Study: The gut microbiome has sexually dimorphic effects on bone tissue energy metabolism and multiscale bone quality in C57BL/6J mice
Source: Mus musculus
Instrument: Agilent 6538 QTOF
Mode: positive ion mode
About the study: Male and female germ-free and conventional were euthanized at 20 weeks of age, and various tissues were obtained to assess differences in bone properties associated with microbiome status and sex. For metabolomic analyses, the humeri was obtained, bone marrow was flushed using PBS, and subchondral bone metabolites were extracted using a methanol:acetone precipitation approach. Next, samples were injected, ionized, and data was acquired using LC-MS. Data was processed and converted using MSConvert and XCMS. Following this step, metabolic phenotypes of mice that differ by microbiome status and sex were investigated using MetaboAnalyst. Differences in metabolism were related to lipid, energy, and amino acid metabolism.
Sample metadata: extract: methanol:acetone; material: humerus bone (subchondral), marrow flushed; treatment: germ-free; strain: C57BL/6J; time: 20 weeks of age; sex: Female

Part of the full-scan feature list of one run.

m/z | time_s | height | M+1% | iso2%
231.058 | 6 | 1.2e3 | - | -
162.123 | 11 | 9.1e3 | - | -
138.097 | 11 | 7.0e3 | - | -
134.093 | 11 | 6.1e3 | - | -
175.030 | 11 | 4.8e3 | - | -
131.959 | 11 | 3.6e3 | - | -
144.977 | 11 | 3.6e3 | - | -
151.126 | 11 | 3.0e3 | - | -
274.058 | 11 | 2.0e3 | - | -
198.121 | 11 | 1.9e3 | - | -
227.158 | 11 | 1.7e3 | - | -
838.834 | 11 | 1.0e3 | - | -
212.140 | 12 | 7.3e3 | - | -
132.984 | 12 | 7.0e3 | - | -
125.087 | 12 | 5.1e3 | - | -
107.965 | 12 | 4.6e3 | - | -
134.016 | 12 | 4.4e3 | - | -
111.088 | 12 | 3.7e3 | - | -
437.183 | 12 | 2.9e3 | - | -
634.865 | 12 | 2.5e3 | - | -
431.060 | 12 | 2.0e3 | - | -
317.116 | 12 | 1.8e3 | - | -
770.841 | 12 | 1.7e3 | - | -
241.039 | 12 | 1.6e3 | - | -
369.258 | 12 | 1.5e3 | - | -
282.277 | 12 | 1.5e3 | - | -
152.115 | 12 | 1.4e3 | - | -
121.086 | 14 | 4.7e3 | - | -
160.031 | 14 | 3.2e3 | - | -
498.891 | 14 | 3.1e3 | - | -
256.957 | 14 | 2.4e3 | - | -
141.134 | 14 | 2.0e3 | - | -
298.022 | 14 | 2.0e3 | - | -
177.010 | 14 | 1.6e3 | - | -
133.956 | 14 | 1.6e3 | - | -
332.325 | 14 | 1.0e3 | - | -
282.271 | 14 | 8.3e2 | - | -
102.169 | 15 | 9.1e3 | - | -
261.128 | 15 | 7.0e3 | - | -
130.155 | 15 | 3.8e3 | - | -
289.119 | 15 | 2.4e3 | - | -
163.125 | 15 | 1.5e3 | - | -
189.010 | 15 | 1.5e3 | - | -
289.155 | 15 | 1.4e3 | - | -
162.996 | 16 | 7.1e3 | - | -
217.097 | 16 | 6.0e3 | - | -
305.148 | 16 | 4.2e3 | - | -
164.139 | 16 | 3.2e3 | - | -
176.141 | 16 | 3.2e3 | - | -
167.152 | 16 | 2.6e3 | - | -
104.958 | 16 | 2.3e3 | - | -
268.958 | 16 | 2.1e3 | - | -
320.949 | 16 | 1.1e3 | - | -
906.810 | 16 | 1.0e3 | - | -
294.932 | 18 | 9.9e3 | - | -
176.062 | 18 | 6.9e3 | - | -
312.033 | 18 | 2.3e3 | - | -
243.936 | 18 | 2.1e3 | - | -
389.243 | 18 | 1.9e3 | - | -
216.918 | 18 | 1.7e3 | - | -
104.133 | 18 | 1.5e3 | - | -
311.002 | 18 | 1.4e3 | - | -
230.979 | 18 | 1.1e3 | - | -
162.992 | 19 | 9.3e3 | - | -
305.154 | 19 | 4.5e3 | - | -
120.983 | 19 | 3.9e3 | - | -
702.850 | 19 | 1.9e3 | - | -
329.100 | 19 | 1.0e3 | - | -
102.187 | 20 | 4.6e3 | - | -
298.965 | 20 | 3.7e3 | - | -
291.116 | 20 | 3.3e3 | - | -
101.114 | 20 | 2.4e3 | - | -
106.062 | 20 | 1.9e3 | - | -
104.104 | 20 | 1.5e3 | - | -
108.077 | 22 | 8.9e3 | - | -
161.013 | 22 | 3.4e3 | - | -
135.102 | 22 | 2.4e3 | - | -
369.252 | 22 | 1.5e3 | - | -
178.154 | 22 | 1.1e3 | - | -
102.208 | 22 | 1.1e3 | - | -
430.908 | 23 | 4.4e3 | - | -
315.187 | 23 | 1.6e3 | - | -
120.078 | 23 | 1.3e3 | - | -
172.089 | 23 | 1.0e3 | - | -
349.176 | 25 | 1.8e3 | - | -
252.965 | 25 | 1.7e3 | - | -
174.993 | 25 | 1.2e3 | - | -
148.110 | 26 | 7.3e3 | - | -
184.977 | 26 | 7.1e3 | - | -
566.880 | 26 | 2.6e3 | - | -
136.045 | 26 | 2.5e3 | - | -
245.095 | 26 | 2.0e3 | - | -
288.074 | 26 | 1.5e3 | - | -
175.118 | 26 | 1.2e3 | - | -
139.121 | 27 | 3.6e3 | - | -
151.126 | 27 | 3.1e3 | - | -
213.007 | 27 | 2.5e3 | - | -
176.035 | 27 | 2.3e3 | - | -
133.980 | 27 | 2.2e3 | - | -
437.190 | 27 | 1.6e3 | - | -
191.024 | 27 | 1.6e3 | - | -
273.160 | 27 | 1.1e3 | - | -
362.924 | 29 | 4.4e3 | - | -
319.145 | 29 | 3.4e3 | - | -
298.971 | 29 | 3.3e3 | - | -
838.824 | 29 | 9.7e2 | - | -
270.975 | 30 | 4.8e3 | - | -
188.026 | 30 | 3.3e3 | - | -
158.026 | 30 | 1.3e3 | - | -
189.044 | 30 | 1.0e3 | - | -
162.047 | 31 | 6.0e3 | - | -
162.012 | 31 | 2.0e3 | - | -
269.991 | 31 | 2.0e3 | - | -
431.060 | 31 | 1.8e3 | - | -
198.993 | 31 | 1.6e3 | - | -
152.115 | 31 | 1.6e3 | - | -
284.326 | 31 | 1.4e3 | - | -
214.136 | 33 | 6.9e3 | - | -
217.103 | 33 | 5.6e3 | - | -
190.039 | 33 | 2.7e3 | - | -
217.077 | 33 | 2.6e3 | - | -
174.143 | 33 | 1.2e3 | - | -
507.324 | 33 | 1.1e3 | - | -
128.140 | 34 | 2.0e3 | - | -
137.110 | 35 | 7.8e3 | - | -
135.102 | 35 | 2.4e3 | - | -
217.041 | 35 | 2.1e3 | - | -
133.956 | 35 | 1.5e3 | - | -
141.134 | 35 | 1.4e3 | - | -
333.156 | 35 | 1.0e3 | - | -
231.058 | 37 | 4.0e3 | - | -
255.054 | 37 | 3.4e3 | - | -
162.008 | 37 | 2.5e3 | - | -
337.097 | 37 | 1.4e3 | - | -
231.090 | 37 | 1.3e3 | - | -
118.120 | 38 | 3.5e3 | - | -
315.088 | 38 | 1.4e3 | - | -
215.119 | 38 | 1.3e3 | - | -
295.147 | 40 | 3.2e3 | - | -
233.072 | 40 | 2.7e3 | - | -
203.061 | 40 | 2.0e3 | - | -
262.129 | 40 | 1.0e3 | - | -
295.087 | 41 | 7.6e3 | - | -
204.058 | 41 | 2.4e3 | - | -
329.100 | 41 | 1.3e3 | - | -
260.044 | 41 | 1.2e3 | - | -
102.197 | 41 | 1.1e3 | - | -
107.070 | 42 | 2.6e3 | - | -
355.141 | 42 | 2.3e3 | - | -
198.125 | 42 | 2.0e3 | - | -
104.958 | 42 | 1.6e3 | - | -
146.999 | 42 | 1.5e3 | - | -
152.115 | 42 | 1.1e3 | - | -
120.078 | 42 | 1.0e3 | - | -
146.978 | 44 | 2.0e3 | - | -
113.105 | 44 | 1.4e3 | - | -
486.371 | 44 | 1.4e3 | - | -
373.225 | 44 | 1.3e3 | - | -
338.958 | 44 | 1.0e3 | - | -
133.956 | 45 | 1.4e3 | - | -
296.289 | 45 | 1.0e3 | - | -
226.152 | 46 | 6.8e3 | - | -
192.155 | 46 | 2.0e3 | - | -
708.504 | 50 | 5.6e3 | - | -
419.179 | 52 | 9.4e3 | - | -
553.251 | 52 | 8.8e3 | - | -
442.252 | 53 | 7.1e3 | - | -
581.354 | 98 | 9.0e3 | - | -
537.333 | 102 | 9.5e3 | - | -
245.133 | 104 | 1.0e4 | - | -
172.130 | 106 | 7.1e3 | - | -
158.959 | 109 | 7.2e3 | - | -
385.137 | 117 | 8.5e3 | - | -
329.043 | 119 | 9.1e3 | - | -
956.639 | 120 | 8.5e3 | - | -
475.799 | 121 | 8.1e3 | - | -
261.409 | 123 | 9.7e3 | - | -
398.978 | 123 | 7.6e3 | - | -
330.995 | 123 | 7.1e3 | - | -
415.973 | 125 | 7.6e3 | - | -
797.515 | 127 | 9.9e3 | - | -
597.302 | 131 | 8.9e3 | - | -
277.118 | 132 | 9.1e3 | - | -
303.959 | 132 | 8.1e3 | - | -
438.187 | 132 | 6.7e3 | - | -
388.935 | 134 | 6.9e3 | - | -
329.043 | 135 | 9.2e3 | - | -
305.331 | 135 | 7.3e3 | - | -
305.428 | 135 | 5.4e3 | - | -
841.536 | 136 | 8.5e3 | - | -
265.059 | 136 | 7.2e3 | - | -
529.294 | 138 | 7.9e3 | - | -
991.605 | 138 | 7.6e3 | - | -
379.188 | 138 | 6.1e3 | - | -
641.323 | 143 | 5.7e3 | - | -
561.239 | 144 | 7.5e3 | - | -
349.403 | 144 | 5.3e3 | - | -
287.961 | 146 | 7.3e3 | - | -
175.952 | 147 | 7.5e3 | - | -
260.925 | 147 | 6.5e3 | - | -
551.305 | 149 | 6.8e3 | - | -
464.885 | 149 | 5.5e3 | - | -
344.222 | 150 | 1.0e4 | - | -
367.150 | 150 | 7.9e3 | - | -
286.965 | 153 | 5.4e3 | - | -
447.894 | 154 | 7.2e3 | - | -
304.292 | 154 | 5.8e3 | - | -
312.322 | 155 | 8.9e3 | - | -
231.249 | 157 | 9.0e3 | - | -
520.323 | 157 | 6.6e3 | - | -
325.243 | 158 | 7.7e3 | - | -
428.990 | 159 | 9.7e3 | - | -
389.250 | 162 | 6.1e3 | - | -
376.039 | 168 | 8.7e3 | - | -
583.285 | 169 | 1.0e4 | - | -
627.308 | 170 | 9.0e3 | - | -
130.155 | 172 | 9.2e3 | - | -
226.152 | 173 | 8.8e3 | - | -
305.148 | 176 | 7.3e3 | - | -
139.100 | 177 | 9.1e3 | - | -
284.290 | 180 | 8.1e3 | - | -
559.312 | 183 | 8.9e3 | - | -
307.108 | 184 | 6.3e3 | - | -
166.128 | 185 | 9.1e3 | - | -
545.320 | 185 | 7.1e3 | - | -
234.976 | 188 | 6.3e3 | - | -
528.302 | 189 | 8.8e3 | - | -
338.958 | 189 | 6.5e3 | - | -
464.990 | 189 | 6.5e3 | - | -
453.157 | 191 | 1.0e4 | - | -
464.997 | 193 | 7.8e3 | - | -
573.332 | 195 | 7.4e3 | - | -
581.321 | 196 | 8.3e3 | - | -
131.959 | 196 | 7.0e3 | - | -
437.183 | 196 | 7.0e3 | - | -
671.337 | 198 | 4.2e3 | - | -
423.211 | 199 | 5.4e3 | - | -
550.318 | 202 | 9.9e3 | - | -
498.992 | 202 | 7.1e3 | - | -
431.002 | 202 | 6.2e3 | - | -
321.111 | 203 | 5.4e3 | - | -
573.332 | 204 | 5.1e3 | - | -
228.050 | 206 | 8.6e3 | - | -
217.051 | 206 | 8.0e3 | - | -
588.343 | 206 | 7.8e3 | 71 | -
564.341 | 207 | 7.2e3 | - | -
306.072 | 207 | 6.8e3 | - | -
103.127 | 208 | 5.8e3 | - | -
628.336 | 210 | 7.9e3 | - | -
176.150 | 211 | 7.5e3 | - | -
107.070 | 211 | 5.8e3 | - | -
114.088 | 213 | 8.8e3 | - | -
222.864 | 213 | 4.5e3 | - | -
158.149 | 214 | 6.9e3 | - | -
130.120 | 214 | 6.9e3 | - | -
278.225 | 214 | 6.5e3 | - | -
106.062 | 214 | 4.1e3 | - | -
571.310 | 215 | 8.0e3 | - | -
288.765 | 217 | 6.2e3 | - | -
627.265 | 217 | 4.8e3 | - | -
286.765 | 217 | 4.4e3 | - | -
304.735 | 219 | 6.8e3 | - | -
1125.638 | 219 | 4.4e3 | - | -
238.836 | 219 | 4.3e3 | - | -
290.760 | 219 | 3.1e3 | - | -
116.887 | 221 | 9.4e3 | - | -
112.939 | 221 | 4.5e3 | - | -
302.741 | 221 | 4.5e3 | - | -
210.013 | 222 | 4.8e3 | - | -
256.807 | 223 | 4.7e3 | - | -
242.071 | 225 | 5.2e3 | - | -
246.070 | 225 | 4.5e3 | - | -
306.736 | 225 | 4.0e3 | - | -
284.027 | 226 | 9.9e3 | - | -
225.985 | 226 | 5.9e3 | - | -
204.004 | 226 | 5.0e3 | - | -
104.758 | 226 | 4.8e3 | - | -
104.780 | 226 | 4.7e3 | - | -
268.052 | 226 | 4.4e3 | - | -
243.177 | 228 | 6.8e3 | - | -
105.179 | 228 | 5.1e3 | - | -
104.819 | 228 | 4.2e3 | - | -
146.115 | 228 | 3.9e3 | - | -
104.837 | 228 | 3.8e3 | - | -
588.841 | 229 | 5.2e3 | - | -
105.193 | 229 | 3.4e3 | - | -
240.834 | 229 | 3.3e3 | - | -
104.954 | 229 | 3.1e3 | - | -
105.264 | 229 | 2.8e3 | - | -
134.028 | 230 | 5.6e3 | - | -
1169.664 | 230 | 3.8e3 | - | -
254.810 | 232 | 6.0e3 | - | -
604.318 | 232 | 4.9e3 | - | -
232.891 | 233 | 7.8e3 | - | -
681.323 | 233 | 4.6e3 | - | -
103.036 | 234 | 7.8e3 | - | -
158.114 | 234 | 5.1e3 | - | -
697.292 | 234 | 4.1e3 | - | -
266.840 | 234 | 3.8e3 | - | -
122.923 | 236 | 9.0e3 | - | -
248.866 | 236 | 7.8e3 | - | -
264.839 | 236 | 7.6e3 | - | -
216.918 | 236 | 5.5e3 | - | -
626.324 | 237 | 7.1e3 | - | -
272.178 | 237 | 5.9e3 | - | -
222.164 | 238 | 7.6e3 | - | -
192.237 | 240 | 4.0e3 | - | -
610.352 | 241 | 8.6e3 | - | -
626.829 | 241 | 5.8e3 | - | -
317.023 | 244 | 9.4e3 | - | -
301.049 | 244 | 8.9e3 | - | -
464.015 | 244 | 8.5e3 | - | -
448.041 | 244 | 7.8e3 | - | -
854.987 | 245 | 9.2e3 | - | -
426.064 | 245 | 9.1e3 | - | -
604.959 | 245 | 9.0e3 | - | -
442.032 | 245 | 6.8e3 | - | -
751.955 | 245 | 6.2e3 | - | -
791.907 | 245 | 6.1e3 | - | -
481.940 | 247 | 9.9e3 | - | -
545.019 | 247 | 9.4e3 | - | -
171.979 | 247 | 7.9e3 | - | -
149.995 | 247 | 7.6e3 | - | -
876.968 | 247 | 7.5e3 | - | -
658.888 | 247 | 7.4e3 | - | -
628.938 | 247 | 7.4e3 | - | -
644.912 | 247 | 7.2e3 | - | -
833.002 | 247 | 7.0e3 | - | -
805.885 | 247 | 7.0e3 | - | -
497.921 | 247 | 6.9e3 | - | -
898.950 | 247 | 6.5e3 | - | -
952.878 | 247 | 6.0e3 | - | -
294.221 | 248 | 9.8e3 | - | -
511.893 | 248 | 7.4e3 | - | -
684.895 | 248 | 5.0e3 | - | -
350.920 | 249 | 8.1e3 | - | -
339.003 | 252 | 5.9e3 | - | -
323.033 | 252 | 5.0e3 | - | -
123.135 | 252 | 4.4e3 | - | -
648.343 | 253 | 8.8e3 | 77 | -
114.891 | 253 | 7.8e3 | - | -
638.367 | 253 | 5.1e3 | - | -
226.152 | 253 | 4.3e3 | - | -
406.881 | 256 | 6.8e3 | - | -
212.140 | 256 | 5.2e3 | - | -
684.904 | 257 | 5.0e3 | - | -
384.967 | 259 | 6.2e3 | - | -
644.912 | 259 | 5.3e3 | - | -
700.869 | 259 | 3.9e3 | - | -
398.027 | 260 | 5.8e3 | - | -
628.938 | 260 | 4.4e3 | - | -
408.882 | 260 | 4.3e3 | - | -
104.580 | 260 | 3.0e3 | - | -
111.088 | 262 | 7.7e3 | - | -
480.948 | 262 | 4.5e3 | - | -
416.910 | 263 | 7.0e3 | - | -
547.930 | 263 | 5.4e3 | - | -
563.903 | 263 | 3.6e3 | - | -
670.356 | 264 | 1.0e4 | 62 | -
362.685 | 264 | 9.7e3 | - | -
370.175 | 264 | 9.5e3 | - | -
662.366 | 264 | 9.2e3 | 79 | -
400.939 | 264 | 9.1e3 | - | -
269.917 | 267 | 4.1e3 | - | -
327.877 | 267 | 3.3e3 | - | -
305.957 | 268 | 5.7e3 | - | -
337.902 | 271 | 9.4e3 | - | -
114.891 | 271 | 8.4e3 | - | -
285.888 | 271 | 4.1e3 | - | -
353.877 | 271 | 4.0e3 | - | -
248.866 | 271 | 3.8e3 | - | -
258.896 | 272 | 9.1e3 | - | -
242.922 | 272 | 8.0e3 | - | -
264.839 | 272 | 4.3e3 | - | -
274.870 | 274 | 7.0e3 | - | -
104.413 | 274 | 5.5e3 | - | -
208.147 | 275 | 7.5e3 | - | -
339.003 | 275 | 7.1e3 | - | -
169.168 | 275 | 6.9e3 | - | -
684.376 | 275 | 5.9e3 | - | -
786.494 | 275 | 5.5e3 | - | -
327.984 | 275 | 4.5e3 | - | -
316.206 | 277 | 6.6e3 | - | -
343.958 | 277 | 6.6e3 | - | -
104.403 | 277 | 5.7e3 | - | -
328.009 | 277 | 5.0e3 | - | -
209.983 | 278 | 7.3e3 | - | -
354.977 | 278 | 6.2e3 | - | -
107.070 | 278 | 6.0e3 | - | -
343.983 | 278 | 6.0e3 | - | -
392.688 | 279 | 5.9e3 | - | -
126.124 | 279 | 3.9e3 | - | -
210.043 | 281 | 9.1e3 | - | -
131.046 | 281 | 8.4e3 | - | -
118.082 | 281 | 5.4e3 | - | -
208.152 | 282 | 7.9e3 | - | -
137.073 | 282 | 5.8e3 | - | -
376.221 | 285 | 7.8e3 | - | -
194.006 | 285 | 6.2e3 | - | -
714.878 | 285 | 5.3e3 | - | -
